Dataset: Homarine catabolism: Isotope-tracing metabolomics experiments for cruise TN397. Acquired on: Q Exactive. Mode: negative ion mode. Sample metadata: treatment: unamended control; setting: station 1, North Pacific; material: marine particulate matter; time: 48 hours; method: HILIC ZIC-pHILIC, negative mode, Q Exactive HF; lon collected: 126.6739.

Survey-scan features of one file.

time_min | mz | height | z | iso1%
12.11 | 228.0696 | 5.1e4 | - | -
12.11 | 214.0788 | 4.8e4 | - | -
12.14 | 379.0828 | 5.1e4 | - | -
12.14 | 94.9305 | 4.9e4 | - | -
12.14 | 95.0277 | 4.6e4 | - | -
12.16 | 61.0174 | 3.6e5 | - | -
12.16 | 377.0858 | 1.8e5 | - | -
12.16 | 155.9461 | 6.2e4 | - | -
12.19 | 342.1124 | 1.2e5 | - | -
12.20 | 94.9559 | 4.5e4 | - | -
12.20 | 91.0389 | 4.3e4 | - | -
12.20 | 150.9373 | 4.3e4 | - | -
12.22 | 172.9761 | 4.9e4 | - | -
12.27 | 61.0270 | 9.2e4 | - | -
12.28 | 131.0816 | 5.6e4 | - | -
12.28 | 174.0877 | 4.6e4 | - | -
12.30 | 107.0239 | 3.5e5 | - | -
12.30 | 61.0015 | 3.4e5 | - | -
12.30 | 126.0186 | 5.3e4 | - | -
12.30 | 151.0697 | 4.1e4 | - | -
12.33 | 124.0505 | 4.3e5 | - | -
12.33 | 170.9962 | 4.8e4 | - | -
12.35 | 172.0094 | 8.8e4 | - | -
12.35 | 123.0665 | 5.3e4 | - | -
12.36 | 138.0186 | 8.5e4 | - | -
12.36 | 135.9700 | 6.6e4 | - | -
12.36 | 192.0774 | 4.2e4 | - | -
12.38 | 88.0392 | 1.6e5 | - | -
12.38 | 61.0430 | 5.6e4 | - | -
12.39 | 61.0359 | 1.2e5 | - | -
12.41 | 124.0505 | 4.4e5 | - | -
12.41 | 157.1226 | 1.4e5 | - | -
12.41 | 134.0544 | 5.4e4 | - | -
12.41 | 228.0696 | 4.9e4 | - | -
12.41 | 137.0710 | 4.8e4 | - | -
12.41 | 158.0545 | 4.5e4 | - | -
12.41 | 119.0478 | 4.5e4 | - | -
12.42 | 99.0188 | 2.9e5 | - | -
12.42 | 429.1248 | 9.4e4 | - | -
12.42 | 160.0701 | 5.9e4 | - | -
12.42 | 141.0659 | 5.3e4 | - | -
12.42 | 119.0433 | 5.0e4 | - | -
12.42 | 155.0453 | 4.8e4 | - | -
12.42 | 92.0130 | 4.4e4 | - | -
12.44 | 113.0233 | 4.6e4 | - | -
12.46 | 185.0460 | 5.2e4 | - | -
12.47 | 61.1153 | 2.5e5 | - | -
12.47 | 218.1043 | 5.4e4 | - | -
12.49 | 61.0010 | 4.5e5 | - | -
12.50 | 170.0465 | 5.6e4 | - | -
12.52 | 107.0239 | 4.7e5 | - | -
12.52 | 115.0502 | 6.8e4 | - | -
12.52 | 199.0734 | 6.5e4 | - | -
12.52 | 123.0383 | 4.8e4 | - | -
12.55 | 118.0400 | 4.9e5 | - | -
12.55 | 124.0505 | 4.6e5 | - | -
12.55 | 104.0243 | 2.0e5 | - | -
12.55 | 119.0352 | 8.2e4 | - | -
12.55 | 68.0242 | 6.7e4 | - | -
12.56 | 67.0289 | 3.0e5 | - | -
12.56 | 135.0666 | 1.7e5 | - | -
12.56 | 79.0289 | 1.4e5 | - | -
12.56 | 141.0659 | 6.6e4 | - | -
12.56 | 165.0407 | 6.2e4 | - | -
12.56 | 139.0616 | 5.5e4 | - | -
12.56 | 122.0542 | 5.4e4 | - | -
12.58 | 175.0618 | 4.2e5 | - | -
12.58 | 186.0779 | 4.0e5 | - | -
12.58 | 89.0133 | 2.8e5 | - | -
12.58 | 161.0460 | 2.3e5 | - | -
12.58 | 162.0777 | 1.5e5 | - | -
12.58 | 98.0348 | 1.5e5 | - | -
12.58 | 117.0197 | 1.4e5 | - | -
12.58 | 137.0458 | 1.3e5 | - | -
12.58 | 143.0354 | 9.3e4 | - | -
12.58 | 100.9981 | 6.6e4 | - | -
12.58 | 211.0734 | 6.6e4 | - | -
12.58 | 93.0196 | 6.0e4 | - | -
12.58 | 96.0317 | 6.0e4 | - | -
12.58 | 220.0835 | 5.6e4 | - | -
12.58 | 149.0824 | 5.6e4 | - | -
12.60 | 108.0192 | 4.8e5 | - | -
12.60 | 164.0458 | 1.7e5 | - | -
12.60 | 174.0666 | 1.4e5 | - | -
12.60 | 169.0512 | 1.3e5 | - | -
12.60 | 213.0890 | 1.1e5 | - | -
12.60 | 193.0725 | 1.1e5 | - | -
12.60 | 205.0727 | 1.0e5 | - | -
12.60 | 239.1052 | 7.5e4 | - | -
12.60 | 172.0703 | 6.7e4 | - | -
12.60 | 112.0505 | 6.4e4 | - | -
12.60 | 160.0700 | 5.4e4 | - | -
12.60 | 127.0139 | 4.9e4 | - | -
12.61 | 165.0774 | 1.6e5 | - | -
12.61 | 126.0298 | 9.1e4 | - | -
12.61 | 123.0665 | 8.0e4 | - | -
12.61 | 135.0383 | 6.8e4 | - | -
12.61 | 151.0696 | 6.0e4 | - | -
12.63 | 69.0082 | 3.4e5 | - | -
12.63 | 111.0189 | 3.1e5 | - | -
12.63 | 114.0185 | 2.3e5 | - | -
12.63 | 94.0035 | 1.6e5 | - | -
12.63 | 85.0031 | 8.1e4 | - | -
12.63 | 229.0842 | 6.8e4 | - | -
12.63 | 218.0679 | 4.9e4 | - | -
12.63 | 80.0106 | 4.8e4 | - | -
12.64 | 65.9973 | 4.7e5 | - | -
12.64 | 137.0540 | 8.4e4 | - | -
12.64 | 61.0048 | 7.9e4 | - | -
12.64 | 168.0407 | 5.6e4 | - | -
12.66 | 84.0272 | 1.3e5 | - | -
12.66 | 225.0891 | 1.2e5 | - | -
12.66 | 61.0359 | 1.1e5 | - | -
12.66 | 61.0271 | 1.1e5 | - | -
12.66 | 176.0458 | 8.7e4 | - | -
12.66 | 116.0342 | 8.0e4 | - | -
12.66 | 168.0771 | 6.8e4 | - | -
12.66 | 156.0406 | 5.3e4 | - | -
12.67 | 228.0888 | 1.4e5 | - | -
12.67 | 150.0300 | 1.4e5 | - | -
12.67 | 203.0933 | 1.1e5 | - | -
12.67 | 172.0509 | 6.5e4 | - | -
12.67 | 226.0732 | 5.7e4 | - | -
12.67 | 207.0883 | 5.6e4 | - | -
12.67 | 149.0347 | 5.5e4 | - | -
12.67 | 111.0381 | 5.2e4 | - | -
12.69 | 162.0665 | 3.5e5 | - | -
12.69 | 116.0243 | 3.1e5 | - | -
12.69 | 160.0508 | 2.5e5 | - | -
12.69 | 146.0714 | 2.3e5 | - | -
12.69 | 173.0461 | 2.0e5 | - | -
12.69 | 187.0619 | 2.0e5 | - | -
12.69 | 96.0079 | 1.6e5 | - | -
12.69 | 142.0401 | 1.1e5 | - | -
12.69 | 155.0355 | 1.0e5 | - | -
12.69 | 196.0623 | 9.5e4 | - | -
12.69 | 117.0447 | 9.3e4 | - | -
12.69 | 129.0183 | 7.7e4 | - | -
12.69 | 176.0934 | 6.4e4 | - | -
12.69 | 141.0296 | 5.6e4 | - | -
12.69 | 242.1046 | 5.1e4 | - | -
12.70 | 96.0556 | 3.6e5 | - | -
12.70 | 108.0556 | 2.2e5 | - | -
12.70 | 135.0554 | 2.2e5 | - | -
12.70 | 216.0888 | 1.8e5 | - | -
12.70 | 121.0590 | 9.3e4 | - | -
12.70 | 167.0567 | 8.0e4 | - | -
12.70 | 180.0772 | 7.9e4 | - | -
12.70 | 176.0571 | 7.7e4 | - | -
12.70 | 123.0302 | 6.0e4 | - | -
12.70 | 187.0732 | 5.9e4 | - | -
12.70 | 232.0838 | 5.4e4 | - | -
12.70 | 215.0936 | 5.0e4 | - | -
12.70 | 182.0466 | 4.6e4 | - | -
12.70 | 227.1048 | 4.3e4 | - | -
12.72 | 93.0276 | 8.3e4 | - | -
12.72 | 103.0390 | 4.6e4 | - | -
12.72 | 219.0882 | 4.2e4 | - | -
12.73 | 156.0558 | 1.3e5 | - | -
12.73 | 135.0190 | 7.0e4 | - | -
12.73 | 240.0890 | 5.8e4 | - | -
12.75 | 189.0776 | 2.9e5 | - | -
12.75 | 135.0302 | 1.6e5 | - | -
12.75 | 174.0778 | 1.1e5 | - | -
12.75 | 151.0504 | 1.0e5 | - | -
12.75 | 230.1046 | 7.7e4 | - | -
12.75 | 144.0195 | 5.5e4 | - | -
12.75 | 223.0735 | 5.2e4 | - | -
12.75 | 152.0822 | 5.1e4 | - | -
12.75 | 224.0941 | 4.6e4 | - | -
12.77 | 162.0301 | 7.7e4 | - | -
12.77 | 99.0076 | 6.9e4 | - | -
12.77 | 185.0461 | 6.3e4 | - | -
12.77 | 124.0009 | 4.1e4 | - | -
12.78 | 111.0553 | 5.1e5 | - | -
12.78 | 147.0290 | 2.4e5 | - | -
12.78 | 183.0670 | 1.1e5 | - | -
12.78 | 110.0236 | 1.0e5 | - | -
12.78 | 200.0573 | 9.0e4 | - | -
12.78 | 237.0891 | 8.1e4 | - | -
12.78 | 112.0141 | 7.9e4 | - | -
12.78 | 108.0322 | 6.7e4 | - | -
12.78 | 255.1000 | 6.5e4 | - | -
12.78 | 103.0290 | 5.8e4 | - | -
12.78 | 178.0726 | 5.1e4 | - | -
12.78 | 124.0142 | 4.5e4 | - | -
12.80 | 93.0082 | 5.2e5 | - | -
12.80 | 119.0240 | 2.5e5 | - | -
12.80 | 152.0457 | 1.9e5 | - | -
12.80 | 107.0368 | 1.4e5 | - | -
12.80 | 93.0447 | 1.0e5 | - | -
12.80 | 159.0301 | 9.4e4 | - | -
12.80 | 148.0620 | 9.4e4 | - | -
12.80 | 61.0367 | 9.0e4 | - | -
12.80 | 115.0138 | 8.8e4 | - | -
12.80 | 96.0443 | 8.3e4 | - | -
12.80 | 205.1594 | 6.5e4 | - | -
12.80 | 123.0382 | 4.8e4 | - | -
12.81 | 73.0157 | 4.1e5 | - | -
12.81 | 146.0351 | 2.0e5 | - | -
